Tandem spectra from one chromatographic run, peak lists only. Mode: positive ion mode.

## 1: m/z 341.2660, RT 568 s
341.268 : 1000
217.084 : 161
339.341 : 132
239.176 : 126
119.085 : 119
300.128 : 115
281.128 : 113
325.241 : 113
152.061 : 107
235.107 : 94
228.220 : 92
191.070 : 86
339.297 : 84
271.093 : 78
307.195 : 78
213.007 : 75
258.167 : 75
339.242 : 75
201.158 : 73
309.199 : 65
309.171 : 57
339.213 : 54
125.881 : 19

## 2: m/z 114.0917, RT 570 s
114.091 : 1000
98.024 : 176

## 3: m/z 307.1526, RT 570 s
307.152 : 1000
291.257 : 513
151.096 : 430
305.216 : 430
133.085 : 248
249.139 : 235
292.254 : 235
305.261 : 235
195.142 : 232
193.098 : 215
127.077 : 212
305.153 : 202
171.125 : 195
186.120 : 195
131.959 : 192
215.915 : 185
224.154 : 182
137.094 : 179
262.907 : 179
294.363 : 179
123.082 : 172
172.096 : 162
230.128 : 159
287.136 : 156
89.059 : 152
213.094 : 152
254.168 : 149
158.026 : 146

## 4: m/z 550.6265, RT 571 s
550.628 : 1000
298.346 : 140
268.158 : 110
223.137 : 76
470.390 : 71
214.148 : 69
548.335 : 67
297.348 : 63
547.423 : 61
186.120 : 61
242.183 : 59
548.895 : 56
308.109 : 55
318.152 : 55
537.508 : 54
273.185 : 53
548.834 : 53
540.521 : 52
205.082 : 51
242.142 : 51
321.113 : 51
267.156 : 50
548.620 : 50
539.583 : 50
184.891 : 49
196.129 : 49
545.965 : 49
307.154 : 48

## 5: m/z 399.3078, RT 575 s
399.308 : 1000
267.159 : 78
329.250 : 52
397.295 : 41
254.101 : 39
81.072 : 38
107.081 : 37
158.086 : 36
323.053 : 36
111.076 : 35
210.121 : 35
199.066 : 34
167.048 : 34
232.062 : 34
167.179 : 32
229.122 : 32
333.190 : 32
352.973 : 32
189.126 : 31
284.256 : 31
389.136 : 30
397.213 : 30
86.104 : 30
130.159 : 29
345.255 : 28
299.159 : 27
325.187 : 27
261.082 : 26

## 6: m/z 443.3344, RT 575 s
443.335 : 1000
190.109 : 106
441.350 : 98
303.198 : 96
171.112 : 82
347.163 : 82
87.044 : 81
441.240 : 81
206.900 : 79
210.116 : 79
297.276 : 79
228.957 : 75
206.086 : 74
441.278 : 74
125.090 : 73
367.282 : 73
441.170 : 73
203.179 : 71
374.230 : 70
386.290 : 70
417.754 : 70
101.097 : 67
145.049 : 67
293.136 : 67
172.099 : 65
273.145 : 65
441.391 : 65
312.138 : 63

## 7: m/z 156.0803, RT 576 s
156.080 : 1000
139.052 : 101
121.096 : 37

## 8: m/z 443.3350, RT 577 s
443.335 : 1000
441.321 : 140
253.965 : 103
133.085 : 100
441.186 : 95
99.082 : 88
212.105 : 88
273.017 : 88
424.334 : 88
144.109 : 86
210.055 : 83
255.157 : 80
399.251 : 80
184.885 : 73
299.158 : 71
441.367 : 71
353.205 : 69
276.163 : 66
309.020 : 66
397.221 : 64
377.012 : 63
441.229 : 63
267.156 : 59
229.984 : 58
383.089 : 52
441.357 : 41
213.126 : 10

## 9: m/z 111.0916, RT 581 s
111.091 : 1000
97.005 : 169

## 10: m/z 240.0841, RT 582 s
172.096 : 1000
158.082 : 826
87.045 : 748
240.083 : 730
133.085 : 591
171.005 : 539
201.043 : 504
184.207 : 417
95.063 : 400
155.120 : 391
125.066 : 278
185.118 : 270
87.079 : 122
109.003 : 52

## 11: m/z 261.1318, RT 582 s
261.129 : 1000
99.082 : 164
195.064 : 155
90.979 : 138
169.123 : 138
259.203 : 124
131.068 : 111
220.192 : 111
217.129 : 101
220.121 : 99
231.106 : 99
259.168 : 92
216.134 : 82
225.150 : 82
91.891 : 80
184.094 : 80
186.112 : 76
209.159 : 69

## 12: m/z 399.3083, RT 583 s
399.309 : 1000
299.175 : 62
397.290 : 43
254.102 : 42
209.761 : 38
397.337 : 30
356.166 : 30
300.197 : 28
79.057 : 26
216.128 : 26
255.100 : 26
344.177 : 25
205.079 : 24
230.204 : 24
296.037 : 24
358.154 : 23
277.135 : 23
329.265 : 22
186.109 : 22
209.059 : 21
303.163 : 21
199.074 : 20
383.342 : 20
143.011 : 19
336.096 : 19
338.206 : 19
206.888 : 19
379.320 : 18

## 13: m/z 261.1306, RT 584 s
261.132 : 1000
127.111 : 177
117.074 : 161
202.135 : 152
123.058 : 145
205.125 : 131
229.062 : 129
103.051 : 117
244.119 : 117
157.122 : 103
204.027 : 103
259.110 : 99
227.168 : 97
203.062 : 92
186.112 : 80
259.228 : 14

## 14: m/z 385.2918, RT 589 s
385.294 : 1000
383.275 : 126
383.323 : 95
132.085 : 73
140.067 : 73
330.688 : 73
153.082 : 70
338.338 : 68
216.921 : 67
221.123 : 67
109.099 : 57
192.176 : 56
217.085 : 53
367.340 : 53
331.191 : 52
272.095 : 51
286.170 : 51
337.173 : 51
229.089 : 50
233.185 : 49
267.159 : 49
251.033 : 46
369.186 : 46
383.393 : 46
185.080 : 44
383.222 : 44
333.202 : 43
101.079 : 42

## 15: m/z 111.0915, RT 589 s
111.092 : 1000
110.072 : 242
110.023 : 84
111.063 : 84

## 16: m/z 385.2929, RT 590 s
385.296 : 1000
383.271 : 199
305.119 : 122
193.153 : 119
315.185 : 104
221.143 : 101
247.030 : 98
291.247 : 91
201.164 : 89
370.207 : 89
90.975 : 88
129.059 : 86
315.219 : 86
338.334 : 84
343.217 : 84
267.153 : 83
383.346 : 83
248.178 : 81
324.298 : 79
383.440 : 79
175.140 : 76
204.983 : 76
383.308 : 76
255.100 : 75
303.163 : 75
356.212 : 75
371.229 : 75
215.136 : 73

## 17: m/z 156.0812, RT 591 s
156.081 : 1000
102.089 : 87

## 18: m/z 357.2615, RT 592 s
357.261 : 1000
355.280 : 200
355.242 : 39
191.070 : 27
291.170 : 24
311.226 : 19
150.067 : 17
158.972 : 17
341.226 : 17
154.132 : 15
168.108 : 15
228.145 : 15
355.415 : 15
315.188 : 14
289.141 : 14
289.986 : 13
245.072 : 13
324.227 : 13
157.085 : 12
162.101 : 12
254.095 : 12
295.186 : 12
290.144 : 12
223.137 : 11
355.148 : 11
90.975 : 11
190.123 : 10
314.165 : 10

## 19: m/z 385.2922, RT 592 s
385.291 : 1000
383.315 : 155
172.096 : 96
80.947 : 92
249.147 : 87
372.099 : 86
164.122 : 77
141.101 : 73
339.103 : 73
383.280 : 73
294.234 : 72
141.137 : 70
232.014 : 67
227.024 : 66
233.072 : 64
337.852 : 63
383.247 : 63
351.212 : 62
250.939 : 59
382.751 : 56
251.162 : 54
261.143 : 53
383.190 : 52
277.116 : 50
382.315 : 49
352.089 : 47
248.962 : 46
323.318 : 31

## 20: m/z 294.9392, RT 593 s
158.963 : 1000
226.951 : 931
293.168 : 709
90.977 : 513
151.113 : 376
249.144 : 360
160.974 : 349
219.140 : 333
229.005 : 323
237.178 : 312
183.103 : 302
172.120 : 286
214.117 : 286
172.091 : 281
195.153 : 281
208.103 : 281
193.158 : 270
234.120 : 249
279.212 : 238
171.143 : 233
218.118 : 233
264.146 : 228
276.200 : 228
146.063 : 222
293.133 : 212
173.104 : 206
293.208 : 196
228.280 : 148

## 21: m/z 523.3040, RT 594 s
381.167 : 1000
301.211 : 860
287.197 : 648
142.941 : 609
367.150 : 553
217.091 : 447
523.298 : 447
298.343 : 430
249.916 : 385
483.442 : 385
89.055 : 374
255.068 : 369
109.097 : 358
144.112 : 358
368.152 : 346
480.326 : 341
279.121 : 335
207.135 : 330
382.177 : 330
408.192 : 330
296.328 : 324
193.026 : 313
521.372 : 313
281.144 : 307
354.170 : 307
95.047 : 302
328.238 : 302
310.283 : 290

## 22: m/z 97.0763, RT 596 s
97.076 : 1000
97.101 : 143

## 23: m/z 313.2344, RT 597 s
313.235 : 1000
163.120 : 92
228.163 : 77
93.075 : 73
255.135 : 73
271.256 : 72
180.105 : 70
213.858 : 69
269.116 : 66
239.154 : 64
140.005 : 63
183.116 : 63
231.146 : 63
268.917 : 63
95.092 : 61
192.019 : 60
231.116 : 59
269.214 : 59
195.081 : 56
233.984 : 55
170.008 : 52
308.905 : 52
311.250 : 52
295.233 : 51
198.091 : 50
242.170 : 50
269.308 : 49
153.018 : 45

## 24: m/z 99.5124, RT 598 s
97.009 : 1000
88.004 : 363
78.999 : 278
98.005 : 250
89.003 : 136
79.996 : 129
91.007 : 117
76.934 : 112
83.998 : 110
96.011 : 95
97.955 : 89
74.938 : 81
97.136 : 49

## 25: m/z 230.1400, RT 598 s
230.140 : 1000
113.963 : 184
149.957 : 168
107.067 : 144
190.104 : 132
120.020 : 124
139.038 : 122
217.135 : 118
172.102 : 114
189.106 : 114
214.104 : 114
133.106 : 112
120.963 : 108
143.987 : 108
188.976 : 108
142.986 : 106
148.094 : 104
173.070 : 104
87.044 : 100
188.075 : 100
197.107 : 98
145.955 : 96
211.894 : 96
165.963 : 92
148.180 : 90
158.802 : 90
147.955 : 86
115.965 : 82

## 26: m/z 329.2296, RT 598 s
329.229 : 1000
295.182 : 853
266.869 : 771
246.860 : 647
213.869 : 639
185.018 : 533
288.050 : 533
218.873 : 524
245.084 : 517
132.094 : 492
248.000 : 492
208.879 : 484
171.869 : 475
263.087 : 467
314.098 : 459
233.953 : 451
312.040 : 451
182.882 : 434
220.877 : 426
157.075 : 418
132.030 : 410
137.094 : 410
282.886 : 410
283.901 : 410
174.113 : 402
186.863 : 402
265.878 : 402
172.096 : 394

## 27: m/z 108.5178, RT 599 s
98.014 : 1000
87.003 : 731
86.006 : 246
96.008 : 210
77.997 : 161
90.947 : 159
104.040 : 133
88.004 : 126
90.003 : 121
94.011 : 121
95.011 : 114
97.013 : 110
97.990 : 110
82.993 : 108
89.007 : 105
106.931 : 91
107.018 : 91
100.080 : 80

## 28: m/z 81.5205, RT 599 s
79.018 : 1000
79.519 : 239
76.518 : 134
75.895 : 83
75.269 : 68
79.605 : 52
79.754 : 43

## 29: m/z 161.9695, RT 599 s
117.977 : 1000
141.956 : 875
143.996 : 678
143.959 : 644
114.956 : 599
139.059 : 548
113.964 : 537
159.070 : 486
151.067 : 469
116.977 : 458
142.056 : 441
135.975 : 429
132.973 : 424
161.968 : 412
159.969 : 407
138.961 : 390
125.093 : 362
142.965 : 345
138.067 : 339
139.979 : 339
84.958 : 333
97.967 : 328
115.962 : 328
160.070 : 322
124.059 : 316
123.073 : 305
109.107 : 299
139.964 : 294

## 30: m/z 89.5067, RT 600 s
87.004 : 1000
77.998 : 121
88.005 : 93
82.997 : 71
79.018 : 60
86.006 : 46

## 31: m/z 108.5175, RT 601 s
87.004 : 1000
98.013 : 497
96.008 : 328
86.006 : 258
77.997 : 185
82.997 : 172
89.012 : 98
95.010 : 97
86.983 : 92
90.007 : 88
99.014 : 80
88.028 : 79
99.950 : 70
96.966 : 67
99.052 : 67
81.998 : 64
96.067 : 59
97.927 : 59
76.997 : 58
90.947 : 57

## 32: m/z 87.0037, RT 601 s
79.023 : 1000

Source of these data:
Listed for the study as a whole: Homo sapiens, environmental samples
Instrument: maXis
Study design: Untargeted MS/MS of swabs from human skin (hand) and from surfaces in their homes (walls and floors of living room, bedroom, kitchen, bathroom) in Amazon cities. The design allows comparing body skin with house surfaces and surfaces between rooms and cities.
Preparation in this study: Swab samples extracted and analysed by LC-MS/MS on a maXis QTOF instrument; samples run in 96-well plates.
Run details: material: house wall surface
Data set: Amazon skin and environmental samples
